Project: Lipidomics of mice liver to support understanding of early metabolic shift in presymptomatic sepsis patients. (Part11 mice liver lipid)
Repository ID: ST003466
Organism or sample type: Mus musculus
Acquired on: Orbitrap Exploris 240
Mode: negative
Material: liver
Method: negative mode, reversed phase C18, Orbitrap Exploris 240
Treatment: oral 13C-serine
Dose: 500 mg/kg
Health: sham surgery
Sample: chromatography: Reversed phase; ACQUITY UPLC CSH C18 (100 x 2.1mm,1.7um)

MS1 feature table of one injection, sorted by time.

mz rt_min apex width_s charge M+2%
579.063 1.33 5.3e5 3 1 23
551.983 1.33 3.7e5 3 1 47
346.018 1.33 3.4e5 6 1 -
567.349 1.33 2.9e5 3 - -
562.012 1.33 1.7e5 3 - -
589.956 1.33 1.4e5 3 1 -
271.007 1.33 1.3e5 17 - -
587.959 1.33 1.2e5 3 1 -
551.069 1.33 1.2e5 3 - -
373.045 1.34 6.3e5 3 1 -
221.025 1.34 6.1e5 27 1 -
417.135 1.34 5.6e5 3 1 -
299.002 1.34 5.0e5 8 - -
297.047 1.34 4.5e5 7 1 17
738.275 1.34 3.7e5 4 1 -
480.309 1.34 3.2e5 3 1 -
499.072 1.34 2.7e5 3 1 54
563.069 1.34 2.5e5 3 1 32
532.019 1.34 2.3e5 5 1 27
676.305 1.34 2.3e5 4 1 -
530.302 1.34 2.2e5 4 1 33
592.292 1.34 2.1e5 3 - -
254.957 1.34 2.1e5 8 - -
800.245 1.34 1.7e5 4 1 -
306.937 1.34 1.5e5 11 - -
806.262 1.34 1.3e5 5 1 -
1035.663 1.34 1.3e5 2 - -
654.311 1.34 1.3e5 3 - -
598.289 1.34 1.1e5 3 - -
868.232 1.34 1.1e5 5 - -
676.245 1.34 1.1e5 3 - -
656.300 1.34 1.1e5 4 - -
822.232 1.34 9.5e4 3 - -
557.321 1.34 9.3e4 4 - -
341.049 1.35 5.1e5 32 1 -
521.990 1.35 4.1e5 5 1 64
204.974 1.35 2.9e5 15 - -
207.976 1.35 2.2e5 6 - -
252.997 1.35 1.7e5 7 - -
511.962 1.35 1.6e5 5 1 87
274.960 1.35 9.9e4 4 - -
313.054 1.35 9.0e4 28 - -
660.259 1.35 8.8e4 4 - -
581.957 1.38 2.8e5 3 - -
225.008 1.39 2.2e5 4 - -
447.063 1.40 2.4e5 5 - -
645.992 1.41 6.8e5 4 1 72
582.236 1.41 4.3e5 4 - -
656.021 1.41 3.7e5 4 1 32
520.266 1.41 3.6e5 4 1 -
594.014 1.41 2.7e5 5 - -
203.074 1.41 2.7e5 4 - -
201.071 1.41 2.3e5 5 - -
421.226 1.41 1.3e5 4 - -
526.091 1.41 1.3e5 3 - -
328.880 1.41 9.2e4 10 - -
580.018 1.41 8.9e4 4 - -
241.056 1.42 6.1e5 3 - -
225.025 1.42 6.0e5 3 - -
549.090 1.42 6.0e5 4 1 -
645.072 1.42 5.9e5 5 1 22
203.087 1.42 5.8e5 4 - -
590.042 1.42 5.6e5 3 1 38
593.096 1.42 5.1e5 5 1 34
463.095 1.42 3.7e5 3 1 -
620.094 1.42 3.4e5 4 - -
544.038 1.42 3.4e5 4 1 -
619.016 1.42 2.9e5 5 1 36
507.121 1.42 2.7e5 3 - -
583.985 1.42 2.6e5 5 1 -
621.957 1.42 2.5e5 5 - -
650.222 1.42 2.4e5 3 - -
487.113 1.42 2.4e5 3 - -
595.015 1.42 1.9e5 3 - -
669.114 1.42 1.6e5 4 - -
227.494 1.42 1.5e5 4 - -
634.333 1.42 1.4e5 6 - -
670.114 1.42 1.3e5 5 - -
567.056 1.42 1.2e5 5 - -
635.000 1.42 1.2e5 3 - -
787.318 1.42 1.2e5 4 - -
362.874 1.42 1.2e5 5 - -
561.040 1.42 1.1e5 4 - -
569.052 1.42 9.1e4 3 - -
608.986 1.43 3.6e5 5 1 77
623.954 1.43 3.4e5 5 1 38
592.101 1.43 2.0e5 4 - -
733.046 1.43 1.6e5 5 1 -
616.095 1.43 1.4e5 4 - -
591.136 1.43 1.4e5 5 - -
212.911 1.43 9.9e4 12 - -
590.066 1.45 2.8e5 5 - -
599.320 1.45 2.2e5 3 1 -
485.338 1.47 2.9e5 4 - -
678.978 1.48 1.8e5 3 1 -
608.252 1.48 1.8e5 4 1 -
546.281 1.48 1.5e5 4 1 -
676.239 1.48 9.3e4 3 - -
563.033 1.51 5.0e5 5 1 31
426.103 1.51 2.4e5 3 1 69
462.080 1.51 1.5e5 3 - -
464.077 1.51 1.2e5 3 - -
417.207 1.51 9.0e4 4 - -
637.051 1.52 3.1e5 3 1 28
549.070 1.52 1.2e5 4 1 -
609.037 1.56 1.9e5 3 1 28
493.069 1.56 1.0e5 3 1 25
655.062 1.57 1.3e5 4 1 38
554.346 1.60 9.8e4 4 1 -
219.175 1.64 1.5e5 5 1 -
681.096 1.65 1.1e5 4 1 38
655.063 1.66 1.1e5 4 1 36
521.082 1.66 9.1e4 3 1 -
683.057 1.67 5.4e5 3 1 37
567.088 1.67 2.9e5 4 1 36
466.293 1.67 9.5e4 4 1 -
691.953 1.67 8.7e4 4 1 88
637.052 1.71 1.9e5 7 1 -
533.040 1.72 9.6e4 3 1 -
257.819 1.76 1.0e5 31 - -
207.837 1.79 1.7e5 31 - -
445.079 1.80 3.3e5 4 1 -
491.998 1.80 1.9e5 4 1 45
440.027 1.80 1.3e5 4 1 -
481.969 1.80 1.3e5 4 - -
596.010 1.80 1.1e5 10 1 58
502.027 1.80 1.0e5 3 1 -
523.056 1.80 9.4e4 3 1 -
483.967 1.80 9.0e4 3 - -
607.077 1.82 2.8e5 4 1 34
563.069 1.82 1.3e5 4 1 25
255.822 1.86 1.1e5 31 - -
637.052 1.87 3.4e5 5 - -
655.976 1.87 9.7e4 3 - -
766.306 1.90 1.6e5 5 1 -
207.976 1.90 1.4e5 34 - -
219.845 1.91 3.4e5 31 - -
636.349 1.91 2.8e5 5 1 11
698.320 1.91 2.5e5 5 1 12
221.842 1.91 2.2e5 32 - -
204.974 1.91 2.0e5 31 - -
558.333 1.91 1.1e5 5 1 32
620.324 1.91 8.8e4 5 1 -
252.997 1.92 1.2e5 32 - -
271.007 1.92 9.1e4 31 - -
215.868 1.94 1.0e5 31 - -
205.840 1.95 1.4e5 31 - -
655.977 1.95 9.0e4 2 - -
578.085 1.96 2.8e5 6 1 -
638.053 1.96 1.9e5 4 - -
639.049 1.96 1.3e5 3 - -
596.009 1.96 9.5e4 5 - -
683.006 1.98 4.2e5 6 - -
697.974 1.98 4.1e5 5 1 63
684.006 1.98 3.3e5 4 - -
299.026 1.98 3.0e5 3 - -
730.039 1.98 3.0e5 5 - -
371.066 1.98 2.7e5 3 - -
638.834 1.98 1.5e5 34 - -
641.074 1.98 9.9e4 6 - -
667.116 1.99 6.3e5 5 1 25
719.091 1.99 5.7e5 6 1 43
203.074 1.99 4.0e5 5 - -
608.137 1.99 3.4e5 3 1 -
201.071 1.99 3.1e5 5 - -
696.977 1.99 2.4e5 5 - -
694.113 1.99 2.3e5 5 - -
616.284 1.99 2.3e5 3 - -
807.065 1.99 2.3e5 5 - -
227.494 1.99 1.7e5 5 - -
658.004 1.99 1.6e5 6 1 -
666.118 1.99 1.5e5 5 - -
695.027 1.99 1.2e5 6 - -
278.908 1.99 1.2e5 6 - -
720.011 2.01 6.3e5 6 1 72
607.138 2.01 5.3e5 4 - -
618.057 2.01 3.3e5 4 1 -
678.254 2.01 2.8e5 4 - -
695.976 2.01 2.7e5 8 - -
635.059 2.01 2.6e5 3 - -
685.004 2.01 2.5e5 7 1 -
731.039 2.01 2.4e5 5 - -
668.033 2.01 2.4e5 6 - -
693.134 2.01 1.9e5 3 - -
697.019 2.01 1.8e5 4 - -
681.023 2.01 1.8e5 5 - -
421.226 2.01 1.6e5 5 - -
628.103 2.01 1.5e5 4 - -
743.133 2.01 1.4e5 6 - -
696.017 2.01 1.4e5 4 - -
690.115 2.01 1.2e5 6 - -
610.267 2.02 6.1e5 5 1 -
596.278 2.02 2.4e5 3 - -
578.277 2.02 2.0e5 3 - -
693.034 2.02 1.8e5 6 - -
458.861 2.02 1.0e5 6 - -
933.337 2.03 3.0e5 3 - -
665.155 2.03 2.0e5 5 - -
294.885 2.03 1.9e5 44 - -
709.019 2.03 1.5e5 6 - -
889.369 2.04 3.4e5 3 1 -
454.135 2.05 2.6e5 3 - -
445.238 2.05 2.0e5 3 - -
456.131 2.05 1.6e5 3 - -
664.083 2.06 1.1e5 4 - -
341.049 2.08 3.1e5 6 - -
204.974 2.08 1.5e5 5 - -
232.764 2.08 1.1e5 5 - -
207.837 2.09 1.2e5 5 - -
215.868 2.09 9.4e4 6 - -
577.084 2.10 3.2e5 5 1 31
205.840 2.10 1.2e5 7 - -
219.845 2.11 2.9e5 6 - -
221.842 2.11 1.8e5 6 - -
228.960 2.11 1.5e5 7 - -
254.957 2.11 1.1e5 5 - -
299.002 2.13 3.1e5 7 1 -
252.997 2.13 1.3e5 6 - -
492.108 2.14 6.1e5 3 1 -
458.128 2.14 1.6e5 7 - -
491.115 2.14 1.5e5 3 - -
477.141 2.14 1.4e5 7 1 42
513.117 2.14 1.0e5 3 - -
595.101 2.15 5.2e5 3 1 29
226.966 2.15 1.0e5 10 - -
377.272 2.15 9.9e4 9 1 -
456.862 2.15 9.6e4 12 - -
371.066 2.16 5.7e5 4 1 19
507.121 2.16 5.6e5 5 1 27
464.163 2.16 4.3e5 5 1 35
429.195 2.16 2.9e5 3 1 -
513.226 2.16 2.9e5 5 1 -
474.192 2.16 2.7e5 5 1 -
299.026 2.16 2.6e5 7 1 -
803.397 2.16 2.4e5 4 1 68
683.504 2.16 2.1e5 3 1 -
339.199 2.16 2.1e5 5 1 -
801.399 2.16 2.0e5 3 1 -
429.266 2.16 1.9e5 5 1 -
277.184 2.16 1.7e5 3 - -
604.150 2.16 1.6e5 5 1 -
731.507 2.16 1.6e5 5 1 -
343.994 2.16 1.2e5 6 - -
486.193 2.16 1.1e5 5 1 -
584.283 2.16 1.1e5 4 1 -
735.520 2.16 1.0e5 3 - -
240.059 2.16 1.0e5 5 - -
320.886 2.16 9.7e4 16 - -
297.047 2.16 9.4e4 4 - -
495.221 2.17 5.4e5 5 1 6
325.184 2.17 4.1e5 5 1 -
311.169 2.17 4.0e5 5 1 -
421.226 2.17 3.9e5 4 1 -
297.153 2.17 2.3e5 5 1 -
575.197 2.17 1.7e5 4 1 -
643.184 2.17 1.4e5 4 - -
265.148 2.17 1.4e5 4 - -
672.137 2.17 1.3e5 5 - -
447.064 2.17 1.3e5 3 - -
291.200 2.17 1.3e5 4 - -
224.027 2.17 1.2e5 5 - -
752.510 2.17 1.2e5 3 - -
576.803 2.17 1.1e5 5 - -
542.179 2.17 1.1e5 5 1 -
446.845 2.17 1.1e5 7 - -
459.291 2.17 1.1e5 5 1 -
322.887 2.17 1.1e5 14 - -
412.192 2.17 9.7e4 5 1 -
305.215 2.17 9.3e4 4 - -
225.025 2.17 9.3e4 5 - -
207.976 2.19 1.5e5 16 - -
452.139 2.19 8.8e4 7 - -
490.111 2.20 5.8e5 4 - -
493.242 2.20 5.5e5 18 - -
221.025 2.20 3.8e5 18 - -
517.240 2.20 2.0e5 7 1 -
489.246 2.20 1.8e5 7 1 -
494.105 2.20 1.7e5 9 - -
557.059 2.21 6.3e5 3 1 65
635.076 2.21 6.1e5 3 1 -
303.233 2.21 4.2e5 3 1 -
346.018 2.21 1.9e5 18 - -
584.078 2.21 1.7e5 3 1 -
515.190 2.21 1.4e5 3 - -
465.207 2.21 1.2e5 4 - -
432.161 2.21 1.0e5 3 - -
271.007 2.21 8.9e4 7 - -
655.976 2.22 1.9e5 3 1 56
655.062 2.22 1.8e5 3 1 40
252.997 2.22 1.0e5 7 - -
591.118 2.23 2.2e5 3 1 24
623.089 2.23 1.3e5 3 1 31
670.028 2.23 9.3e4 6 - -
645.948 2.23 8.7e4 3 1 108
652.105 2.25 3.7e5 9 1 24
299.002 2.25 3.2e5 7 - -
785.092 2.25 1.6e5 3 1 -
734.096 2.25 8.8e4 4 1 54
671.099 2.26 6.4e5 5 1 52
707.076 2.26 1.3e5 4 1 75
787.067 2.27 6.0e5 4 1 45
805.993 2.27 1.2e5 4 1 72
653.080 2.28 4.0e5 3 1 39
219.845 2.28 3.1e5 7 - -
683.058 2.28 2.1e5 3 1 38
221.842 2.28 1.8e5 7 - -
205.840 2.28 1.4e5 7 - -
254.957 2.28 9.8e4 6 - -
257.819 2.28 9.6e4 7 - -
672.004 2.28 8.7e4 3 1 -
447.064 2.29 2.1e5 4 1 21
207.837 2.29 1.4e5 5 - -
255.822 2.29 9.3e4 6 - -
341.049 2.30 3.2e5 7 - -
204.974 2.30 1.5e5 7 - -
590.063 2.32 3.2e5 3 - -
591.137 2.33 6.1e5 5 1 -
645.072 2.33 4.1e5 5 1 -
608.987 2.33 3.9e5 3 - -
545.039 2.33 3.7e5 4 - -
609.988 2.33 3.5e5 3 - -
593.096 2.33 3.2e5 2 - -
203.074 2.35 6.2e5 5 - -
645.992 2.35 3.1e5 5 1 79
551.011 2.35 3.0e5 5 - -
544.038 2.36 5.8e5 4 - -
417.071 2.36 5.3e5 4 - -
570.846 2.36 3.8e5 11 - -
390.077 2.36 3.6e5 5 - -
227.496 2.36 3.4e5 5 - -
594.014 2.36 2.3e5 6 - -
223.029 2.37 3.3e5 5 - -
442.072 2.38 5.4e5 3 - -
379.158 2.38 5.2e5 3 - -
398.132 2.38 4.8e5 3 - -
408.161 2.38 4.6e5 3 - -
279.233 2.38 3.3e5 3 - -
441.207 2.38 2.5e5 3 - -
444.069 2.38 1.8e5 3 - -
440.074 2.39 4.8e5 4 - -
567.088 2.39 3.4e5 2 - -
491.190 2.39 3.3e5 3 - -
717.104 2.40 5.9e5 3 1 60
373.045 2.40 1.6e5 3 - -
707.075 2.40 1.6e5 3 - -
708.076 2.40 1.5e5 3 - -
709.073 2.40 1.4e5 3 - -
787.064 2.41 3.4e5 3 1 47
785.092 2.41 2.7e5 3 1 -
857.324 2.41 2.2e5 3 1 -
642.015 2.41 2.1e5 3 1 87
637.143 2.41 1.1e5 3 - -
235.926 2.41 8.9e4 28 - -
595.095 2.42 5.1e5 3 1 32
631.986 2.42 2.8e5 3 - -
633.983 2.42 2.5e5 3 - -
207.976 2.42 1.2e5 29 - -
310.870 2.42 1.2e5 24 - -
680.057 2.42 1.1e5 3 - -
670.029 2.43 2.6e5 4 1 64
661.997 2.43 1.5e5 3 - -
660.000 2.43 1.3e5 4 - -
547.092 2.50 1.5e5 4 1 -
419.180 2.52 1.3e5 4 1 -
711.071 2.55 8.7e4 7 1 40
607.059 2.59 3.9e5 4 1 30
547.092 2.62 1.1e5 5 1 -
204.974 2.67 1.6e5 28 - -
465.304 2.68 3.0e5 5 1 -
254.957 2.71 1.1e5 28 - -
205.840 2.78 2.2e5 28 - -
207.837 2.78 1.9e5 28 - -
419.180 2.78 1.5e5 4 1 -
215.868 2.78 1.3e5 26 - -
670.028 2.78 1.3e5 5 1 80
651.103 2.79 5.6e5 5 1 37
255.822 2.79 1.1e5 28 - -
219.845 2.80 4.0e5 28 - -
341.049 2.80 3.4e5 29 1 -
299.002 2.80 3.1e5 30 - -
346.018 2.80 1.5e5 29 1 -
221.842 2.82 2.7e5 28 - -
228.960 2.82 1.8e5 28 - -
257.819 2.82 1.2e5 26 - -
252.997 2.82 1.2e5 28 - -
494.245 2.83 1.1e5 28 - -
706.820 2.87 1.1e5 2 - -
769.995 2.88 4.6e5 7 - -
739.013 2.89 5.9e5 8 - -
757.025 2.89 3.7e5 7 1 -
796.028 2.89 3.5e5 7 - -
795.108 2.89 3.0e5 7 - -
738.084 2.90 5.0e5 3 1 -
201.071 2.90 4.6e5 5 - -
773.991 2.90 3.2e5 7 - -
225.025 2.90 3.1e5 3 - -
433.102 2.90 2.7e5 4 - -
227.496 2.90 1.9e5 5 - -
700.805 2.90 1.6e5 7 - -
240.059 2.91 6.5e5 5 - -
